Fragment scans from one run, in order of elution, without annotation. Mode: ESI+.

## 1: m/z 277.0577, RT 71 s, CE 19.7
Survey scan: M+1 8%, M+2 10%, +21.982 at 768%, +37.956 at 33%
128.0896 Th / 0.029
129.1043 Th / 0.039
131.1146 Th / 0.049
164.9280 Th / 0.034
212.1252 Th / 0.026
261.0836 Th / 0.129
277.0573 Th / 1.000

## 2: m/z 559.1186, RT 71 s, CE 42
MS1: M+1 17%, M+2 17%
132.9835 Th / 0.035
135.0036 Th / 0.036
283.0667 Th / 0.284
299.0398 Th / 1.000
300.0415 Th / 0.051

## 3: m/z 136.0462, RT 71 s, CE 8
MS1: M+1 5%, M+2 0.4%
134.9997 Th / 0.104
136.0461 Th / 1.000

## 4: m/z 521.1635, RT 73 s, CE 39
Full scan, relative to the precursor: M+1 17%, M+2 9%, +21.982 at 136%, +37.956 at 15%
261.0853 Th / 0.062
283.0670 Th / 1.000
284.0672 Th / 0.036

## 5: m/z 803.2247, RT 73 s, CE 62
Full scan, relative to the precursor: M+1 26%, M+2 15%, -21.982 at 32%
283.0666 Th / 1.000
284.0695 Th / 0.056
299.0399 Th / 0.034
300.0422 Th / 0.031

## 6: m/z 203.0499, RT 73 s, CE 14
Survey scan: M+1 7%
145.1066 Th / 0.074
188.0683 Th / 0.321
203.0498 Th / 1.000

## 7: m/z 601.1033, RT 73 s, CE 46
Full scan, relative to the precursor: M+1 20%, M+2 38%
283.0666 Th / 1.000
284.0675 Th / 0.032

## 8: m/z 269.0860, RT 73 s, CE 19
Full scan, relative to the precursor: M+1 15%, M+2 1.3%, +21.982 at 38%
180.0623 Th / 0.152
227.0690 Th / 0.144
269.0844 Th / 1.000

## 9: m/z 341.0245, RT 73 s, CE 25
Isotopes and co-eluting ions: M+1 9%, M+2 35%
283.0663 Th / 1.000

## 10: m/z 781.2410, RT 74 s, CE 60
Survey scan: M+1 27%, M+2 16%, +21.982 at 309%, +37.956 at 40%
283.0664 Th / 1.000

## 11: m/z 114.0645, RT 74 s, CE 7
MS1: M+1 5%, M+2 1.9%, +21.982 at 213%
114.0641 Th / 1.000

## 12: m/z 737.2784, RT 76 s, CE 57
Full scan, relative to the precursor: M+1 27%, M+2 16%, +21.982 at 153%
157.1311 Th / 0.074
239.1004 Th / 0.036
261.0839 Th / 1.000
283.0659 Th / 0.453
299.0374 Th / 0.048
301.0382 Th / 0.037

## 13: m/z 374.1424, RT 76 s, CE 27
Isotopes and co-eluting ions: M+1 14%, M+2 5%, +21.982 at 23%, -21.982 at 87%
157.1297 Th / 0.044
261.0840 Th / 1.000
262.0871 Th / 0.055

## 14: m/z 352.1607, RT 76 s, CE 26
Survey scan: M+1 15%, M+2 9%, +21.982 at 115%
114.0644 Th / 1.000
114.0883 Th / 0.043
115.0659 Th / 0.064
131.1151 Th / 0.060
239.1026 Th / 0.993
283.0667 Th / 0.251

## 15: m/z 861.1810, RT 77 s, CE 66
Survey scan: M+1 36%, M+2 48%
283.0663 Th / 1.000
284.0667 Th / 0.060
299.0359 Th / 0.120
531.0291 Th / 0.045
543.1435 Th / 0.034
544.1423 Th / 0.032

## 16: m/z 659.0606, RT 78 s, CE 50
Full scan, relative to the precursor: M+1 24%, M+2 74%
283.0662 Th / 1.000

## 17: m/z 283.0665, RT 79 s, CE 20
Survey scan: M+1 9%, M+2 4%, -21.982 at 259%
120.0796 Th / 0.022
150.0744 Th / 0.017
151.0793 Th / 0.009
157.1348 Th / 0.006
197.0739 Th / 0.012
283.0668 Th / 1.000

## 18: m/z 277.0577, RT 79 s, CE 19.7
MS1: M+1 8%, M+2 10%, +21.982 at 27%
148.0843 Th / 0.055
151.0742 Th / 0.155
157.1352 Th / 0.039
168.1236 Th / 0.025
178.1188 Th / 0.126
230.1364 Th / 0.070
259.0368 Th / 0.083
277.0579 Th / 1.000

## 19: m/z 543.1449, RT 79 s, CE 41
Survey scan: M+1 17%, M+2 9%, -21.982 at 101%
283.0665 Th / 1.000
284.0661 Th / 0.044

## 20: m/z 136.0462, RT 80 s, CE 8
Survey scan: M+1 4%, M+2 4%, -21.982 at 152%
118.0628 Th / 0.113
136.0493 Th / 1.000

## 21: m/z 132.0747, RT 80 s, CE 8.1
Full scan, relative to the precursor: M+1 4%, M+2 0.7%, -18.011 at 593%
104.0483 Th / 0.031
112.9657 Th / 0.019
114.0659 Th / 0.041
132.0749 Th / 1.000

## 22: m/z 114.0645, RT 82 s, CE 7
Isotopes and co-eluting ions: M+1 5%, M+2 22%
114.0645 Th / 1.000
114.1098 Th / 0.008
114.2855 Th / 0.012

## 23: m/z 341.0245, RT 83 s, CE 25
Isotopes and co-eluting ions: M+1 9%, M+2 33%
283.0658 Th / 1.000
284.0687 Th / 0.045

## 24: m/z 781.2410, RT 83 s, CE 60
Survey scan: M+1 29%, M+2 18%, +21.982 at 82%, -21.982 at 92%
252.0497 Th / 0.033
283.0650 Th / 1.000
284.0690 Th / 0.089
285.0627 Th / 0.035
388.0569 Th / 0.036
425.9958 Th / 0.039
543.1357 Th / 0.035

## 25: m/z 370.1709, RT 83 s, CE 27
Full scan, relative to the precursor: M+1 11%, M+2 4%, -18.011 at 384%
112.0970 Th / 0.081
131.0896 Th / 0.047
131.1161 Th / 0.110
132.0744 Th / 1.000
215.0063 Th / 0.033
221.0902 Th / 0.053
239.1040 Th / 0.215
243.0738 Th / 0.056
261.0815 Th / 0.062
277.0482 Th / 0.059

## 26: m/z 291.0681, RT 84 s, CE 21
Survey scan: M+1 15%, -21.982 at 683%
102.0901 Th / 0.036
109.0745 Th / 0.035
117.0148 Th / 0.104
117.9856 Th / 0.080
137.0541 Th / 0.040
140.0384 Th / 0.040
142.1194 Th / 0.186
143.0839 Th / 0.038
160.1313 Th / 1.000
161.0021 Th / 0.050
194.1127 Th / 0.040
232.0555 Th / 0.042
261.0819 Th / 0.040
291.0675 Th / 0.515

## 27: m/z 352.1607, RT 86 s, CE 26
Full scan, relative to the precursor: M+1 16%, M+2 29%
114.0639 Th / 0.857
131.1150 Th / 0.213
157.1319 Th / 0.168
239.1020 Th / 1.000
293.0199 Th / 0.083

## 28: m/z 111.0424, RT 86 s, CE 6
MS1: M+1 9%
110.0696 Th / 0.016
111.0421 Th / 1.000
111.0788 Th / 0.072
111.1134 Th / 0.007

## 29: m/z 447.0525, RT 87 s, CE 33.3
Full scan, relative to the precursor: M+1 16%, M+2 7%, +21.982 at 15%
116.0082 Th / 1.000
118.0811 Th / 0.758
136.0730 Th / 0.622
139.0305 Th / 0.497
181.0311 Th / 0.982
227.0005 Th / 0.365
236.0727 Th / 0.407
239.1003 Th / 0.383
263.0713 Th / 0.363
277.0497 Th / 0.507
283.0667 Th / 0.632
293.0141 Th / 0.610
321.0158 Th / 0.511
335.0049 Th / 0.670

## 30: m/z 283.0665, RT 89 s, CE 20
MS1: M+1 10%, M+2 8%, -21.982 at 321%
140.9565 Th / 0.026
152.9590 Th / 0.012
153.0670 Th / 0.024
180.1324 Th / 0.006
217.0893 Th / 0.011
239.0396 Th / 0.057
283.0665 Th / 1.000

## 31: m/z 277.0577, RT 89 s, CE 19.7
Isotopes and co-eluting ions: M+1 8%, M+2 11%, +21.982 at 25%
100.9994 Th / 0.997
103.0364 Th / 1.000
112.0035 Th / 0.313
114.0622 Th / 0.321
126.0203 Th / 0.699
162.1096 Th / 0.861
171.0286 Th / 0.531
199.0589 Th / 0.390
203.9926 Th / 0.494
209.1522 Th / 0.335
213.0900 Th / 0.653
227.9989 Th / 0.401
261.0723 Th / 0.479
263.0016 Th / 0.409

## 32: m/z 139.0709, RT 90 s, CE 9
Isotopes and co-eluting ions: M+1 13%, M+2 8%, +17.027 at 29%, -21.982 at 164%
102.0105 Th / 0.443
109.1239 Th / 0.111
110.0555 Th / 0.312
112.0202 Th / 0.264
114.0446 Th / 1.000
115.0495 Th / 0.242
121.0217 Th / 0.861
139.0715 Th / 0.969

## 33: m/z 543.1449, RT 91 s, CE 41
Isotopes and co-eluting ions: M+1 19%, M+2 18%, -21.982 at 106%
152.9557 Th / 0.039
162.1075 Th / 0.031
164.9177 Th / 0.041
261.0876 Th / 0.057
283.0661 Th / 1.000
284.0676 Th / 0.041

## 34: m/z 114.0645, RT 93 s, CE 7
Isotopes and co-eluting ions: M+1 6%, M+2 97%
113.0231 Th / 0.016
113.1055 Th / 0.148
114.0647 Th / 1.000
114.1071 Th / 0.014

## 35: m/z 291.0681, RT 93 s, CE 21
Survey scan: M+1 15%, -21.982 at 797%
101.0204 Th / 0.052
102.0894 Th / 0.123
112.1108 Th / 0.082
117.0149 Th / 0.065
122.0068 Th / 0.043
130.0600 Th / 0.052
137.9858 Th / 0.049
142.1195 Th / 0.118
160.1307 Th / 1.000
162.1094 Th / 0.035
185.0406 Th / 0.033
239.1045 Th / 0.046
278.0520 Th / 0.064
291.0684 Th / 0.653

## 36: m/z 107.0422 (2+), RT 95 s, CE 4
109.0978 Th / 0.902
111.0436 Th / 1.000

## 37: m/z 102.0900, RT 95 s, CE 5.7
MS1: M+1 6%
101.1031 Th / 0.025
102.0438 Th / 0.066
102.0901 Th / 1.000
102.1257 Th / 0.135

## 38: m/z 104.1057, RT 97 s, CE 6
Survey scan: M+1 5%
103.0494 Th / 0.006
104.1056 Th / 1.000

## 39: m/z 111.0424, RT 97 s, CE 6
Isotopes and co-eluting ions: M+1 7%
111.0422 Th / 1.000
111.0782 Th / 0.098
111.1154 Th / 0.042

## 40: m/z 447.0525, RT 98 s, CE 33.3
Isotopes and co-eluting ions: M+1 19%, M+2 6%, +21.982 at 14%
116.0083 Th / 0.187
138.0634 Th / 0.180
153.0368 Th / 0.391
161.0049 Th / 0.201
169.9961 Th / 0.387
175.0014 Th / 1.000
178.9982 Th / 0.750
203.0388 Th / 0.364
261.0804 Th / 0.465
277.0461 Th / 0.222
353.0451 Th / 0.276
387.0149 Th / 0.250
427.0884 Th / 0.178
444.9922 Th / 0.323

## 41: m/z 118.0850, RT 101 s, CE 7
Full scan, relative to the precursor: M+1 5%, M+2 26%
103.0508 Th / 0.008
118.0848 Th / 1.000

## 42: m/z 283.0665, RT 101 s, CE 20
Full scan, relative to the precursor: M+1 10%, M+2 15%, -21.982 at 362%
136.0490 Th / 0.019
150.0742 Th / 0.022
152.9566 Th / 0.019
161.0933 Th / 0.025
165.0224 Th / 0.033
179.0356 Th / 0.030
184.0045 Th / 0.025
185.9077 Th / 0.024
217.0915 Th / 0.045
225.0268 Th / 0.026
226.0995 Th / 0.040
239.0357 Th / 0.020
263.0620 Th / 0.059
283.0655 Th / 1.000

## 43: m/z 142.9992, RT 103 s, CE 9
100.0385 Th / 0.542
103.9556 Th / 0.259
111.0401 Th / 0.639
117.0658 Th / 0.860
118.0616 Th / 0.571
126.0905 Th / 1.000
127.0178 Th / 0.366
127.0475 Th / 0.590
128.0460 Th / 0.501

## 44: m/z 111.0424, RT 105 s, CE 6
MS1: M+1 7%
110.0699 Th / 0.019
110.1010 Th / 0.029
111.0421 Th / 1.000
111.0770 Th / 0.082

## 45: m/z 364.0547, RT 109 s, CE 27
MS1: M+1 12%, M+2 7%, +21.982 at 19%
105.0423 Th / 0.495
109.0141 Th / 1.000
110.0021 Th / 0.435
116.0684 Th / 0.346
121.0392 Th / 0.431
122.0048 Th / 0.268
124.0387 Th / 0.392
140.0133 Th / 0.217
146.0571 Th / 0.202
149.9975 Th / 0.199
159.0522 Th / 0.302
165.0075 Th / 0.198
166.0125 Th / 0.322
211.0146 Th / 0.600

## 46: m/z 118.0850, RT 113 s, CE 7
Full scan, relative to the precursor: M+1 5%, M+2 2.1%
118.0640 Th / 0.028
118.0849 Th / 1.000
118.1446 Th / 0.006

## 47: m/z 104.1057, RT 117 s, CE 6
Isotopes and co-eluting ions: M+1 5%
104.1059 Th / 1.000
104.1593 Th / 0.012

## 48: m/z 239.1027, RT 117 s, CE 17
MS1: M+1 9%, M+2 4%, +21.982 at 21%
108.0106 Th / 0.017
108.9923 Th / 0.014
112.0962 Th / 0.043
113.1041 Th / 0.028
128.0932 Th / 0.040
131.1155 Th / 0.224
136.0735 Th / 0.014
143.1146 Th / 0.030
152.0353 Th / 0.048
164.0331 Th / 0.024
178.0496 Th / 0.014
195.0757 Th / 0.025
221.0895 Th / 0.014
239.1022 Th / 1.000

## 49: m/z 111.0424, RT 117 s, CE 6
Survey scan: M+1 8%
111.0417 Th / 1.000
111.0798 Th / 0.106
111.1207 Th / 0.007

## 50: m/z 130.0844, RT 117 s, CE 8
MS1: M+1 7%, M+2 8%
103.0514 Th / 0.048
103.9529 Th / 0.016
112.9676 Th / 0.006
117.0569 Th / 0.008
130.0843 Th / 1.000

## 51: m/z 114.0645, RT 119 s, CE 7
113.0578 Th / 0.050
113.1053 Th / 0.217
113.9609 Th / 0.044
114.0645 Th / 1.000
114.0889 Th / 0.230
114.1217 Th / 0.023

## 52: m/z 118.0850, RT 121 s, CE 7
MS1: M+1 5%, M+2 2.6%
118.0275 Th / 0.007
118.0626 Th / 0.062
118.0846 Th / 1.000
118.1259 Th / 0.007
118.1448 Th / 0.007

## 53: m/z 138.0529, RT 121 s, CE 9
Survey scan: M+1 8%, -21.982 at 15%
120.0417 Th / 0.011
138.0526 Th / 1.000

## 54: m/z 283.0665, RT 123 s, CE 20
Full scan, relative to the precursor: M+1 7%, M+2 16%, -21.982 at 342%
109.0137 Th / 0.049
117.0499 Th / 0.035
119.0477 Th / 0.054
126.1027 Th / 0.035
136.0572 Th / 0.053
150.0758 Th / 0.075
163.0832 Th / 0.054
166.9899 Th / 0.031
180.0343 Th / 0.032
202.1032 Th / 0.051
214.9854 Th / 0.029
225.1261 Th / 0.029
263.0574 Th / 0.067
283.0659 Th / 1.000

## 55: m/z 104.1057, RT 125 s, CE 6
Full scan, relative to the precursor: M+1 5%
104.1058 Th / 1.000
104.1447 Th / 0.012

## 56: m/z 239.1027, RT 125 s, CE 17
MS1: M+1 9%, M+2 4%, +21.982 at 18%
100.0736 Th / 0.024
108.0873 Th / 0.015
112.1008 Th / 0.019
113.1010 Th / 0.016
128.0904 Th / 0.017
129.0933 Th / 0.024
131.1160 Th / 0.265
152.0336 Th / 0.038
153.0368 Th / 0.016
181.0842 Th / 0.012
195.0744 Th / 0.017
221.0920 Th / 0.015
237.0851 Th / 0.012
239.1023 Th / 1.000

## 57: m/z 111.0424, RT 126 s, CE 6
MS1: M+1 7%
110.0586 Th / 0.012
111.0427 Th / 1.000
111.0788 Th / 0.133
111.1134 Th / 0.047

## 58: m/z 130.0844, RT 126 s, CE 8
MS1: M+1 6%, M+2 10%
103.0530 Th / 0.014
112.0700 Th / 0.018
112.9641 Th / 0.013
117.0572 Th / 0.015
130.0843 Th / 1.000

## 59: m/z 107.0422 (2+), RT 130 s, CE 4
109.0994 Th / 1.000

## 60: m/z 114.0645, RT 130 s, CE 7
113.0001 Th / 0.019
113.0490 Th / 0.016
113.0714 Th / 0.017
113.1060 Th / 0.198
113.9600 Th / 0.033
114.0639 Th / 1.000
114.0905 Th / 0.104
114.1034 Th / 0.084

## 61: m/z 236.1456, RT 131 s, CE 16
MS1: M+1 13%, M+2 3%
111.0161 Th / 0.045
111.0779 Th / 0.056
118.9894 Th / 0.171
126.0270 Th / 0.056
131.1159 Th / 0.052
132.0663 Th / 0.050
138.9610 Th / 0.079
148.0150 Th / 0.045
152.0316 Th / 0.074
158.0315 Th / 0.043
162.1032 Th / 0.060
178.9926 Th / 0.041
186.0255 Th / 0.123
236.1459 Th / 1.000

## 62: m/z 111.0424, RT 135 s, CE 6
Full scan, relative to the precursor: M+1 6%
111.0426 Th / 1.000
111.0794 Th / 0.122
111.1134 Th / 0.012

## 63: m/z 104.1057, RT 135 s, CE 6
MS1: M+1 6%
104.0274 Th / 0.009
104.1056 Th / 1.000

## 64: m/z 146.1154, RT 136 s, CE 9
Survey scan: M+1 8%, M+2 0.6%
100.0207 Th / 0.020
100.0383 Th / 0.025
101.0713 Th / 0.023
103.9529 Th / 0.021
118.0625 Th / 0.169
119.0670 Th / 0.010
129.0353 Th / 0.021
146.1156 Th / 1.000

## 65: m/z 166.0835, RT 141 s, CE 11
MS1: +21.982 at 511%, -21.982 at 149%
106.9787 Th / 0.085
107.0436 Th / 0.091
107.9028 Th / 0.062
120.0795 Th / 1.000
121.0851 Th / 0.134
122.9822 Th / 0.071
124.0494 Th / 0.079
125.0929 Th / 0.086
131.0475 Th / 0.087
136.0371 Th / 0.080
138.0981 Th / 0.051
148.9443 Th / 0.050
149.0429 Th / 0.097
149.0907 Th / 0.047

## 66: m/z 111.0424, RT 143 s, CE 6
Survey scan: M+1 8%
111.0422 Th / 1.000
111.0776 Th / 0.074
111.1134 Th / 0.005

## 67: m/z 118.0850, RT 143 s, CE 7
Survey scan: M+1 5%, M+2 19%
103.0525 Th / 0.011
118.0849 Th / 1.000

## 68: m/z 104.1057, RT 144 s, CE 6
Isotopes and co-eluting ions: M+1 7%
103.0530 Th / 0.020
104.0559 Th / 0.008
104.1057 Th / 1.000
104.3346 Th / 0.012

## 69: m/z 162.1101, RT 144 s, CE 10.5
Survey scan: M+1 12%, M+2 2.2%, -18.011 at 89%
100.9671 Th / 0.015
103.0141 Th / 0.029
103.0371 Th / 0.149
104.9892 Th / 0.014
105.0250 Th / 0.025
120.0299 Th / 0.023
123.0012 Th / 0.011
131.9691 Th / 0.022
134.0578 Th / 0.020
135.0776 Th / 0.015
143.9948 Th / 0.019
145.0815 Th / 0.017
146.9310 Th / 0.014
162.1098 Th / 1.000

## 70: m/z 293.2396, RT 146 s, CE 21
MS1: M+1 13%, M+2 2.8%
102.0895 Th / 0.087
142.1201 Th / 0.184
143.1247 Th / 0.035
160.1310 Th / 1.000
161.1339 Th / 0.056

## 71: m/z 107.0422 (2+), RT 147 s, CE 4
109.0592 Th / 0.399
109.0745 Th / 0.539
109.1002 Th / 1.000
135.0111 Th / 0.262

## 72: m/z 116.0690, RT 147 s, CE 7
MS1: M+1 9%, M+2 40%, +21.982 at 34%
113.9641 Th / 0.013
116.0692 Th / 1.000

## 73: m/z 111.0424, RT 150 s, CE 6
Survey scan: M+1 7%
111.0421 Th / 1.000
111.0787 Th / 0.040
111.1155 Th / 0.009

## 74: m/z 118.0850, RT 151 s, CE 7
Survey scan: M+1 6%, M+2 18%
117.0556 Th / 0.045
118.0638 Th / 0.093
118.0847 Th / 1.000
118.1185 Th / 0.020

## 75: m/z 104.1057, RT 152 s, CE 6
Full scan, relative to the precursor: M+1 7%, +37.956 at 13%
103.0530 Th / 0.029
104.0524 Th / 0.029
104.1053 Th / 1.000
104.3154 Th / 0.013
104.5589 Th / 0.011

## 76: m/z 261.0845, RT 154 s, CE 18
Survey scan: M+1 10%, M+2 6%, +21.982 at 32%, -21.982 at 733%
100.0736 Th / 0.053
133.0368 Th / 0.052
134.0457 Th / 0.094
135.0519 Th / 0.077
136.0740 Th / 0.061
149.0313 Th / 0.052
150.0409 Th / 0.078
157.1311 Th / 0.059
174.0154 Th / 0.084
176.0526 Th / 0.050
184.0409 Th / 0.131
185.0495 Th / 0.216
200.0335 Th / 0.090
261.0846 Th / 1.000

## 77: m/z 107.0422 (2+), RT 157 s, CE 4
105.0671 Th / 0.509
109.0742 Th / 1.000
109.0998 Th / 0.481
110.0588 Th / 0.423

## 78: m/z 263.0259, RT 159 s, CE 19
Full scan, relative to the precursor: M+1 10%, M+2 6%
113.9395 Th / 0.023
134.0460 Th / 0.094
135.0493 Th / 0.021
146.9380 Th / 0.031
148.9448 Th / 0.025
150.0411 Th / 0.037
159.9649 Th / 0.022
180.0578 Th / 0.040
184.0405 Th / 0.265
185.0488 Th / 0.079
196.0317 Th / 0.032
200.0363 Th / 0.125
261.0816 Th / 0.026
263.0261 Th / 1.000

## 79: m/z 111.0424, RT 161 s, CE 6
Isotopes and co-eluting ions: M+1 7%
110.0587 Th / 0.020
111.0424 Th / 1.000
111.0781 Th / 0.070
111.1155 Th / 0.024

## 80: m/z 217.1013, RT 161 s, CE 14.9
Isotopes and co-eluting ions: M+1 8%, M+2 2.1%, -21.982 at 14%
108.0728 Th / 0.017
115.9858 Th / 0.034
116.9939 Th / 0.064
127.0196 Th / 0.042
128.0224 Th / 0.043
137.0828 Th / 0.024
141.9339 Th / 0.021
142.1178 Th / 0.159
157.9748 Th / 0.024
158.9697 Th / 0.020
159.0528 Th / 0.023
198.9300 Th / 0.017
199.1373 Th / 0.030
217.1009 Th / 1.000

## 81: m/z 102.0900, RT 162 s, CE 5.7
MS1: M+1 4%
101.0563 Th / 0.047
102.0898 Th / 1.000
102.1256 Th / 0.038

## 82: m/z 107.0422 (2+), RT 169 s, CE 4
104.0566 Th / 0.225
109.0386 Th / 0.964
109.0639 Th / 1.000
109.0816 Th / 0.342
109.0998 Th / 0.066
110.0659 Th / 0.384

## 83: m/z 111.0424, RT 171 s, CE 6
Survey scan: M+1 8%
109.0235 Th / 0.015
111.0421 Th / 1.000

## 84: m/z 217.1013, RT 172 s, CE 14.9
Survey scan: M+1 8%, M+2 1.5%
102.0896 Th / 0.033
107.0833 Th / 0.063
114.9193 Th / 0.036
114.9821 Th / 0.154
117.0120 Th / 0.034
118.0846 Th / 0.041
127.0198 Th / 0.044
132.0812 Th / 0.049
142.1191 Th / 0.041
156.9708 Th / 0.039
157.1401 Th / 0.050
158.9679 Th / 0.099
172.0841 Th / 0.053
217.1011 Th / 1.000

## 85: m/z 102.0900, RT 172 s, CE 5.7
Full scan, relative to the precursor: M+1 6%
100.9881 Th / 0.010
102.0899 Th / 1.000
102.3295 Th / 0.011

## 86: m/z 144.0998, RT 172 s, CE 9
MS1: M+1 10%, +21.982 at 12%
100.9549 Th / 0.014
102.0515 Th / 0.013
114.9753 Th / 0.010
117.0670 Th / 0.010
118.0636 Th / 0.036
127.0218 Th / 0.021
144.0996 Th / 1.000

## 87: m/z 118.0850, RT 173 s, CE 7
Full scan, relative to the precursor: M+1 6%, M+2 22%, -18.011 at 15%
100.9319 Th / 0.021
118.0847 Th / 1.000

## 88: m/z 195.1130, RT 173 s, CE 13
100.0738 Th / 0.039
107.0461 Th / 0.050
107.0760 Th / 0.027
109.0607 Th / 0.042
118.9907 Th / 0.068
124.1091 Th / 0.052
133.0604 Th / 0.035
138.0638 Th / 0.299
138.9611 Th / 0.053
138.9859 Th / 0.044
141.1345 Th / 0.031
160.0705 Th / 0.030
169.1301 Th / 0.037
195.1096 Th / 1.000

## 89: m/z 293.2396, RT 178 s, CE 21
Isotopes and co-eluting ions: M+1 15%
102.0902 Th / 0.047
142.1201 Th / 0.102
160.1308 Th / 1.000
161.1336 Th / 0.058

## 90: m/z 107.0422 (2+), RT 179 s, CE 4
109.0524 Th / 0.348
109.0628 Th / 1.000
109.0990 Th / 0.641
109.3546 Th / 0.118
110.0586 Th / 0.164

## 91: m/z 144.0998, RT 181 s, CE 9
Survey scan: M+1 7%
101.0373 Th / 0.009
102.0517 Th / 0.008
118.0643 Th / 0.012
144.1001 Th / 1.000

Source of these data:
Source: Homo sapiens
Mass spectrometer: Agilent 6550 QTOF
Method: RPLC positive mode
Material: follicular fluid
Sample: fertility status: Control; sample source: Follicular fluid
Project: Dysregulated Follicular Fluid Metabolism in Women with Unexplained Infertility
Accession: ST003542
